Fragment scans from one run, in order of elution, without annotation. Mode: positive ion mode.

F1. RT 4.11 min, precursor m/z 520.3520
strong (>30%): 184.0776 104.1121 86.1007
medium (5-30%): 392.2053 247.9309 185.0820 166.0693 153.0760 138.1402 125.0036 105.1110 105.0754 71.0774 70.0645

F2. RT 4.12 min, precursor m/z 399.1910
strong (>30%): 296.3018 235.0486
medium (5-30%): 397.1392 297.2952 267.8131 239.2427 198.0673 195.1054 152.0936 149.0239 148.0779 131.0791 128.0653 123.1132

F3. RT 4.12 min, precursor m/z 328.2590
strong (>30%): 209.8794
medium (5-30%): 268.2230 240.2361 232.9232 228.8919 227.8903 212.9027 211.8768 210.8852 208.0947 156.8603 151.1093 109.1077 81.0742

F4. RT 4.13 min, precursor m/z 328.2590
strong (>30%): 227.8909 210.8825 209.8788
medium (5-30%): 218.0694 212.8786 211.8790 200.9239 198.9366 167.9319 165.0571 141.9601 124.9636 91.0542 88.0447

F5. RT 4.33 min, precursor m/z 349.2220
strong (>30%): 193.1064 181.1041 169.1057 168.0956 167.0777 166.0831 165.0753 155.0910 141.0748 128.0666 117.0751 105.0732 93.0743 91.0563

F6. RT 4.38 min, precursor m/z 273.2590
strong (>30%): 230.2537
medium (5-30%): 256.2569 231.2529 212.2433 132.9115 87.0585
weak (<5%): 213.2356

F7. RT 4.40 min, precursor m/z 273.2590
strong (>30%): 230.2572
medium (5-30%): 255.2531 255.2390 231.2498 213.2553 213.2415 212.2560 212.2443 188.0116 180.0484 175.9145 145.1035 131.9204
weak (<5%): 151.9245

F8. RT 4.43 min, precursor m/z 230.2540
strong (>30%): 151.0457 95.0522
medium (5-30%): 228.0909 152.0435 123.0500 108.0238 106.0417 105.0374 96.0546 80.0271 77.0710 77.0425 67.0588
weak (<5%): 178.0825

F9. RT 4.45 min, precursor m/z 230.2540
strong (>30%): 151.0439 105.0379 95.0523
medium (5-30%): 168.0751 153.0461 152.0454 123.0479 115.0554 112.0518 108.0229 96.0568 77.0444
weak (<5%): 106.0412 78.0475

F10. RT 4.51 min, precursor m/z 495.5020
strong (>30%): 495.4989
medium (5-30%): 284.2625 266.2515 212.2410
weak (<5%): 371.2089 267.2599 266.3145 240.2461 238.2588 236.2445 230.2562 123.1166 115.0895 94.0658

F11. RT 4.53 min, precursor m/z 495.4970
strong (>30%): 495.4995
medium (5-30%): 266.2551
weak (<5%): 284.2629 267.2549 236.2460 220.2232 220.2074 212.2424 211.0866 182.0724 140.1061 127.0948 97.0670 91.0617

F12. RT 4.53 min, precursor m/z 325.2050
strong (>30%): 227.8871 209.8802
medium (5-30%): 325.2024 245.9016 228.8955 225.9006 210.8926 202.0863 198.9324 166.0800 139.9539 115.9714 98.9630 97.9666

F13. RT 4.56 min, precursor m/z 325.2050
strong (>30%): 227.8927 209.8793
medium (5-30%): 325.2092 245.8930 228.8929 227.9167 184.2021 183.9382 133.1089 113.9685
weak (<5%): 187.9581 157.1178 135.1154 98.9779

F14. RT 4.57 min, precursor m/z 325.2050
strong (>30%): 209.8801
medium (5-30%): 245.8971 227.8895 210.8782 182.0488 167.0845 165.0775 139.9965 139.9625 138.9605 131.0391 111.0437 98.0629 77.0440

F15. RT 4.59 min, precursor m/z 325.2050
strong (>30%): 227.8880 209.8766
medium (5-30%): 245.8967 225.8732 207.8731 173.9581 168.0820 155.0855 149.1448 105.0769 98.9674 97.9689 81.0725 74.9402

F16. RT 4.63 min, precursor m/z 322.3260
strong (>30%): 208.9547 167.9187 149.9123
medium (5-30%): 212.2376 207.8927 190.9405 185.9308 168.9303 151.9089 150.9178 133.9154 132.9048 128.0673 121.0756

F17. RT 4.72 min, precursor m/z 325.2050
strong (>30%): 209.8798
medium (5-30%): 325.2037 282.2965 227.8914 227.0133 225.8941 209.0901 207.8802 184.0940 167.0902 166.0756 98.9861 70.0393 67.0546

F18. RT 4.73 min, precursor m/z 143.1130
strong (>30%): 64.9298 62.9311
medium (5-30%): 116.0568 105.9560 103.9665 103.9597 103.9552 91.0587 89.0395 72.0458
weak (<5%): 128.0697 71.0546

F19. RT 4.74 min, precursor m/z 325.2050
strong (>30%): 227.8895 209.8823
medium (5-30%): 298.1074 210.8970 210.8799 193.1058 168.9495 155.9479 139.9582 131.0889 130.0698 115.0807 98.9790 95.0769

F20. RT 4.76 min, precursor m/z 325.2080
strong (>30%): 325.2032 209.8830
medium (5-30%): 253.1432 245.9066 235.0775 234.8549 227.8921 182.1600 155.9505 130.9858 105.0713
weak (<5%): 152.9047 138.0817 108.0437

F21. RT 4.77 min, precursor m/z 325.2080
strong (>30%): 325.2063 227.8903 209.8788
medium (5-30%): 207.8847 199.0802 170.8680 146.0703 98.9865 95.0878
weak (<5%): 141.9833 141.1098 120.9530 113.9820 96.0884

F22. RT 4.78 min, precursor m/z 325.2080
strong (>30%): 325.2042 209.8794
medium (5-30%): 227.8898 210.8752
weak (<5%): 284.3170 253.1445 250.9798 245.9039 228.8897 207.8698 197.2184 155.9584 138.9717

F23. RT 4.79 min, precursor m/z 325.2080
strong (>30%): 325.2069 209.8817
medium (5-30%): 227.8929 203.9258 159.1145
weak (<5%): 253.1414 245.8916 210.8756 208.7936 115.9684 109.0314 98.9637 79.0606 77.0452

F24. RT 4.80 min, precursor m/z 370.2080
strong (>30%): 228.1447 210.1328 178.0791 132.0832 91.0580
medium (5-30%): 256.1460 211.1357 195.1036 180.0793 168.0854 154.0739 141.0728 129.0736 95.0940

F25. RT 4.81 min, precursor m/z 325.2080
strong (>30%): 227.8897 209.8791
medium (5-30%): 254.1479 253.1355 243.9008 236.2845 228.8933 210.8854 207.8899 206.1238 204.0930 132.1024 128.0598 120.9569

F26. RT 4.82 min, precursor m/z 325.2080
strong (>30%): 325.2084 227.8929 209.8807
medium (5-30%): 253.1474 245.8906 210.8799 198.9317 115.0766 109.0140 103.0603 97.9630
weak (<5%): 161.1139 134.0477 98.9858

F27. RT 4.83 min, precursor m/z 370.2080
strong (>30%): 229.1526 228.1433 210.1326 141.0764 132.0862 91.0575
medium (5-30%): 212.0704 195.1113 183.1236 180.0904 178.0811 168.0874 105.0726 81.0736

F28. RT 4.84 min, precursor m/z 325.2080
strong (>30%): 325.2079 227.8937 209.8778
medium (5-30%): 255.1278 245.8959 227.9481 210.8812 207.8797 200.1062 189.1111 169.1057 122.0788 115.0440 81.0735

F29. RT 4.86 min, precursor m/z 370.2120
strong (>30%): 228.1435 210.1318 195.1120 178.0859 141.0742 132.0835 128.0612 91.0596
medium (5-30%): 287.8648 229.1462 211.1388 208.1207 155.0875 129.0713

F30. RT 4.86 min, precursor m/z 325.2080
strong (>30%): 227.8844 209.8797
medium (5-30%): 325.2038 245.9037 227.9001 221.1322 207.8822 200.9309 198.9322 150.9154 128.0652
weak (<5%): 206.1088 117.0727 101.0642

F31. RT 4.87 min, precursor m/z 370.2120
strong (>30%): 228.1457 210.1355 132.0863 105.0722 91.0580
medium (5-30%): 256.1433 195.1110 181.0865 180.0883 178.0837 168.0880 155.0960 141.0743 129.0746

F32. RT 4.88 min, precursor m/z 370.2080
strong (>30%): 228.1440 210.1366 195.1097 193.1061 183.1220 178.0856 170.1151 168.0844 155.0912 141.0769 132.0845 129.0771 91.0598
medium (5-30%): 154.0690

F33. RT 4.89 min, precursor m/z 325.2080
strong (>30%): 227.8914 209.8796
medium (5-30%): 245.9020 157.1038 119.0791 115.0758 87.9993
weak (<5%): 264.9873 207.8789 134.9045

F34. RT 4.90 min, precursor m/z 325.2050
strong (>30%): 209.8816
medium (5-30%): 301.0612 267.1442 267.0269 263.9184 246.8988 245.9180 245.8972 227.8837 224.1141 210.8894 207.8804 168.0020 153.0979

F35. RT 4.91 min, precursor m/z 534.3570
strong (>30%): 534.3615 137.0728
medium (5-30%): 474.8162 456.8199 432.2548 420.2893 420.2655 392.2844 308.1317 308.1133 170.0676 165.1259 152.1139 79.0563

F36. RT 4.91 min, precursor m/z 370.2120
strong (>30%): 228.1438 210.1341 183.1221 178.0826 168.0887 132.0836 105.0747 91.0575
medium (5-30%): 211.1396 193.1032 181.0915 167.0816 154.0738 129.0742

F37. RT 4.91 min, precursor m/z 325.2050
strong (>30%): 227.8923 209.8799
medium (5-30%): 325.2015 245.9002 210.8910 193.0739 139.9528 138.1028 122.9727 115.0784 91.0505 73.0650
weak (<5%): 192.1112 157.1100

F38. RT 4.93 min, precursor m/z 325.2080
strong (>30%): 227.8888 209.8782
medium (5-30%): 245.9004 230.1049 216.9536 209.9505 207.8844 198.9326 120.0881 107.0956 105.0433 78.0478 73.0717
weak (<5%): 325.2070

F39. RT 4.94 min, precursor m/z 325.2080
strong (>30%): 227.8891 209.8816
medium (5-30%): 298.1072 288.0157 266.9561 250.9389 250.9040 210.8793 208.8853 152.9176 150.0217 139.9626 101.0693 77.0453

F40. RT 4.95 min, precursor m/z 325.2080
strong (>30%): 227.8922 209.8785
medium (5-30%): 256.1230 218.0403 211.9569 210.8884 150.0213 122.0270 120.0939 115.0802 111.0697 101.0637 96.0828 88.0360

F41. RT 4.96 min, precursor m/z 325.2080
strong (>30%): 227.8904 209.8791
medium (5-30%): 325.2101 245.9003 225.8950 210.8786 139.9613 115.0793
weak (<5%): 214.0650 211.1372 197.1210 163.0380 123.0882

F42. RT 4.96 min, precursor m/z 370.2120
strong (>30%): 228.1443 211.1400 210.1334 195.1073 183.1191 182.1012 180.0836 178.0830 169.0978 140.0536 132.0840 129.0723 105.0718 91.0573

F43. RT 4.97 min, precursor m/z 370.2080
strong (>30%): 228.1433 210.1361 180.0853 132.0867 116.0559 105.0753 91.0594
medium (5-30%): 178.0781 170.1118 168.0820 165.0731 141.0750 130.0703 128.0645

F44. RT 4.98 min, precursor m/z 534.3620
strong (>30%): 534.3616
medium (5-30%): 474.8290 420.2796 399.4107 266.1331 137.0736
weak (<5%): 455.4005 393.2714 342.8286 308.1064 263.1576 252.2579 248.1004 196.1672

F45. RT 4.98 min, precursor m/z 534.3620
strong (>30%): 534.3608 137.0715
medium (5-30%): 499.1081 476.8134 474.8147 420.2896 392.2809 308.1324 290.1194 219.2436 194.0508 95.0535 88.0236
weak (<5%): 358.2712

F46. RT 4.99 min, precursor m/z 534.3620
strong (>30%): 534.3627 137.0748
medium (5-30%): 244.1868 152.1069
weak (<5%): 469.2714 456.8179 420.3046 308.1424 308.1289 305.1438 287.1487 266.1194 175.1599 147.0652

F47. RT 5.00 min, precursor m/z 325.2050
strong (>30%): 227.8880 209.8800
medium (5-30%): 325.2059 272.1338 236.8887 228.8878 225.8849 198.9424 158.0994 115.0798 106.0511 84.0528
weak (<5%): 225.8981 187.1239

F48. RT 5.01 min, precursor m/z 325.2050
strong (>30%): 227.8870 209.8797
medium (5-30%): 228.8850 216.9385 210.8785 190.8819 157.9794 123.0899
weak (<5%): 250.9152 161.0629

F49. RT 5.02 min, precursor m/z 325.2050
strong (>30%): 209.8781
medium (5-30%): 325.2090 227.8869 210.8752 207.8860 188.9495 175.0464 106.0568 95.0952 95.0820 95.0531 91.0581 84.0497 79.0587

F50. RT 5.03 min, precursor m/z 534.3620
strong (>30%): 491.2970 475.8206 437.7617 267.1226 249.0946 240.2376 211.0869 192.1330 166.0762 138.0738 137.0686 125.0187 120.0790 107.0917

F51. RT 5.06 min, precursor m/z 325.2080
strong (>30%): 209.8788
medium (5-30%): 294.8240 245.9018 227.8912 209.9940 207.8821 205.8983 121.1056 95.0890 93.0713

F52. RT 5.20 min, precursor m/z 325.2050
strong (>30%): 325.2022 227.8888 209.8795
medium (5-30%): 245.9034 243.9070 229.9557 210.8816 210.1021 207.8811 205.8885 190.8762 158.1033 152.9118 141.9829

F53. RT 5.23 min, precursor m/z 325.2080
strong (>30%): 325.2063 209.8787
medium (5-30%): 253.1497 246.8979 227.8889 193.1436
weak (<5%): 217.1009 210.8725 199.9335 192.1008 177.8897 147.1261 123.1015 109.1031

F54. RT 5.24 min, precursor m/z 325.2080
strong (>30%): 325.2059 209.8767
medium (5-30%): 245.9012 227.8873
weak (<5%): 259.1378 253.1595 184.0611 152.0700 152.0595 139.9643 137.1016 123.1183 118.0679 115.0823

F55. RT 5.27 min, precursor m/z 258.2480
strong (>30%): 240.2388 230.2513 212.2401
medium (5-30%): 258.2457 239.8857 231.2638 185.0989 165.0708
weak (<5%): 231.2446 140.0591 131.0887 129.0711 117.0746 115.0589

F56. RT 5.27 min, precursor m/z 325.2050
strong (>30%): 325.2058 209.8800
medium (5-30%): 245.9004 227.8875 207.8831 88.0432
weak (<5%): 253.1454 228.8879 210.8852 198.9328 192.8729 152.0615 105.0716 95.0876

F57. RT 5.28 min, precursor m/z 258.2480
strong (>30%): 240.2410 230.2550 212.2435 72.0478
medium (5-30%): 258.2489 241.2402 231.2667 231.2484 129.1082 90.0594 86.0640 85.1065 74.0646 71.0878

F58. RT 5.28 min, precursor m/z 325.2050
strong (>30%): 325.2056 209.8791
medium (5-30%): 245.9047 227.8897
weak (<5%): 263.9072 253.1446 227.9056 221.1395 210.8907 208.8836 207.8850 178.0846 109.0219 83.0528

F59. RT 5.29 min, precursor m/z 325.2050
strong (>30%): 325.2060 227.8896 209.8806
medium (5-30%): 255.1459 253.1446 245.9061 219.8861 193.8721 174.8661 164.0228 143.0951 119.0907 93.0724 81.0726

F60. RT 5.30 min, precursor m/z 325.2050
strong (>30%): 325.2047 209.8777
medium (5-30%): 266.2026 253.1557 253.1426 227.8909 208.8801 77.0426
weak (<5%): 228.8967 157.9718

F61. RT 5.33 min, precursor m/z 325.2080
strong (>30%): 325.2067 227.8895 210.8807 209.8785
medium (5-30%): 253.1451 228.8954 209.0904 207.8830 201.7728 198.9375 184.1273 178.9711 136.0218 82.9450

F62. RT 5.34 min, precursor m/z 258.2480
strong (>30%): 240.2357 230.2507 72.0472
medium (5-30%): 213.2488 212.2415 188.1115 166.0749 157.9909 143.0776 130.0757 120.0863 86.0593 85.1004 71.0903

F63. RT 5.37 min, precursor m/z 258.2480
strong (>30%): 240.2383 230.2550 212.2443 72.0473
medium (5-30%): 213.2477 200.9290 189.1139 158.9711 127.0573 113.0569 85.1040 71.0898 62.0591
weak (<5%): 204.1368

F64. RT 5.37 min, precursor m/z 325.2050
strong (>30%): 227.8895 209.8788
medium (5-30%): 286.2465 253.1372 246.8960 245.9064 228.8828 216.1001 210.8807 174.9274 138.0603 133.1026 91.0575 81.0716

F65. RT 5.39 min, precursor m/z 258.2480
strong (>30%): 240.2370 230.2538 212.2465 72.0485 71.0910
medium (5-30%): 241.2345 231.2628 213.2462 180.9312 167.0970 113.0421 86.1058 85.1029 73.0301

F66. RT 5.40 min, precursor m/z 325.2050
strong (>30%): 227.8870 209.8793 92.0592
medium (5-30%): 325.2050 228.8912 206.1157 190.8739 183.1030 155.9809 150.9195 144.0484 140.0596 121.9552 91.0571

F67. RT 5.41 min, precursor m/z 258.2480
strong (>30%): 240.2358 230.2544 72.0480
medium (5-30%): 242.2444 212.2445 188.1102 138.1053 95.0937 90.0605 86.0627 85.1047 77.0454 73.0497 71.0910

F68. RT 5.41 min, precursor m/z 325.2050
strong (>30%): 227.8900 209.8772
medium (5-30%): 325.2049 231.9547 210.8788 160.0821 155.9561 139.9931 139.9654 135.0820 123.0511 92.0627 91.0569 69.0726

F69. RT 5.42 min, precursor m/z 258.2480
strong (>30%): 240.2393 230.2546 212.2461 72.0470 71.0902
medium (5-30%): 231.2620 215.0744 212.1234 195.0903 157.1034 127.0588 90.0902 86.0670 85.1038

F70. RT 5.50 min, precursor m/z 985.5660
strong (>30%): 985.5661

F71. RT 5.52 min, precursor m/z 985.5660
strong (>30%): 985.5682

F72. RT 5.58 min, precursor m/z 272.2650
strong (>30%): 230.2524
medium (5-30%): 231.2601 212.2436 150.9229 87.0465
weak (<5%): 213.2437 85.1036

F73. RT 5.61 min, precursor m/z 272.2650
strong (>30%): 230.2540
medium (5-30%): 254.2488 231.2582 212.2415 87.0483

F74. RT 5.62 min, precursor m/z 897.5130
strong (>30%): 897.5112
weak (<5%): 567.3076 551.3168

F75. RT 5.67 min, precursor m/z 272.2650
strong (>30%): 230.2529 212.2455
medium (5-30%): 254.2496 231.2542 179.1085 165.9276 151.9183 150.9183 147.8986 133.1070 132.9096 130.9129 87.0481 86.0636

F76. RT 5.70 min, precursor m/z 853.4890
strong (>30%): 853.4807
weak (<5%): 507.2832 419.2316 331.1766

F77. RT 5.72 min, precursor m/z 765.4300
strong (>30%): 765.4287
medium (5-30%): 435.2240
weak (<5%): 463.2562 419.2372 331.1841 287.1518 271.1517 243.1292 199.0956 186.0915 171.0680 170.0950 155.0710 153.0998

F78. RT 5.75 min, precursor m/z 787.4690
strong (>30%): 225.1341 105.0732
medium (5-30%): 577.5558 345.2046 253.1689 165.0968 147.0842 133.0913 131.0874 121.0700 106.0748 89.0626
weak (<5%): 175.0988 93.0715

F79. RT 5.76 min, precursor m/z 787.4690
strong (>30%): 225.1292 105.0731
medium (5-30%): 251.1490 147.0805 134.0881 133.0960 133.0863 131.0882 129.0756 121.0694 106.0782 103.0555 91.0593 89.0620

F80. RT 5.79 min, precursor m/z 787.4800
strong (>30%): 225.1340 105.0742
medium (5-30%): 723.5099 269.1641 147.0857 133.0919 121.0716 89.0639
weak (<5%): 200.0752 135.0810 106.0760 103.0608 101.0268

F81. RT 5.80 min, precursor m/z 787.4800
strong (>30%): 225.1377 105.0722
medium (5-30%): 601.5343 576.5021 261.1559 169.0830 149.0965 147.0808 133.0912 129.0737 127.0577 115.0951 91.0582 89.0630

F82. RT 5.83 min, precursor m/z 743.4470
strong (>30%): 225.1320 105.0739
medium (5-30%): 360.2670 223.1218 193.1283 149.1065 147.0843 133.0906 129.0724 121.0690 106.0774 89.0636 79.0567
weak (<5%): 91.0563

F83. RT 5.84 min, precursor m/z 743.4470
strong (>30%): 105.0732
medium (5-30%): 269.1634 225.1341 147.0844 133.0848 121.0689 103.0574 89.0634
weak (<5%): 131.0906 125.9429 107.0936 106.0743

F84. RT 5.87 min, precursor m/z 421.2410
strong (>30%): 321.1474 221.0600 146.9858
medium (5-30%): 322.1624 241.1908 215.1196 203.0500 182.1056 162.0338 148.9924 120.9741
weak (<5%): 235.1517 197.1399 189.9756

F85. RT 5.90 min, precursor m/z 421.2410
strong (>30%): 321.1549 221.0627 146.9859
medium (5-30%): 421.2353 347.8334 322.1485 244.0632 181.1011 147.0317 120.0916
weak (<5%): 351.2005 269.2339 135.1134 134.0616

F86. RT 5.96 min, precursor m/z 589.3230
strong (>30%): 589.3260
medium (5-30%): 243.1279 171.0664 155.0731 142.0652 112.0525
weak (<5%): 484.2454 423.2120 393.2057 259.1214 230.1150 199.0947 127.0419 98.0377

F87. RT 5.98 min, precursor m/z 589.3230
strong (>30%): 589.3251
medium (5-30%): 259.1196 171.0646 155.0718 142.0648 112.0524
weak (<5%): 485.2525 287.1594 243.1303 233.1003 200.1073 199.0986 156.0801 111.0473

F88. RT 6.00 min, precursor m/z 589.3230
strong (>30%): 589.3242
medium (5-30%): 243.1269 199.0941 171.0667 155.0730 112.0546
weak (<5%): 487.2763 324.1599 227.1262 141.0587 139.0728 127.0408 111.0467 83.0152

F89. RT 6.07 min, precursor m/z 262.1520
strong (>30%): 246.1167
medium (5-30%): 262.1481 248.1259 247.1226 232.1016 203.1373 187.1034 186.0981 172.0811 146.0984
weak (<5%): 206.0877 160.1169

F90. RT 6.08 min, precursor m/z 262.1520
strong (>30%): 262.1487 247.1260 246.1183
medium (5-30%): 232.1031 203.1354 202.1279 188.1200 187.1003 186.0952 146.1012 145.0687
weak (<5%): 204.1415 173.0950

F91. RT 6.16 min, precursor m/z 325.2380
strong (>30%): 209.8752
medium (5-30%): 245.9054 227.8959 210.8815 207.8815 135.9377 105.0730
weak (<5%): 263.9112 250.9196 231.9542 198.9363 183.0240 147.1194 116.0569

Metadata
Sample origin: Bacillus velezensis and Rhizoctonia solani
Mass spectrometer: Xevo G2 Q-Tof
Study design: Bacillus velezensis was grown alone and in co-culture with the pathogens Burkholderia glumae, Gaeumannomyces graminis and Rhizoctonia solani on LB or PDA. Extracts from monocultures, co-culture zones and interaction zones were compared with medium blanks to study metabolites produced during antagonism.
Preparation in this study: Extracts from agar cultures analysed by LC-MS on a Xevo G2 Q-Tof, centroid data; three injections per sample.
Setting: interaction zone
Treatment: co-culture with R. solani
Project: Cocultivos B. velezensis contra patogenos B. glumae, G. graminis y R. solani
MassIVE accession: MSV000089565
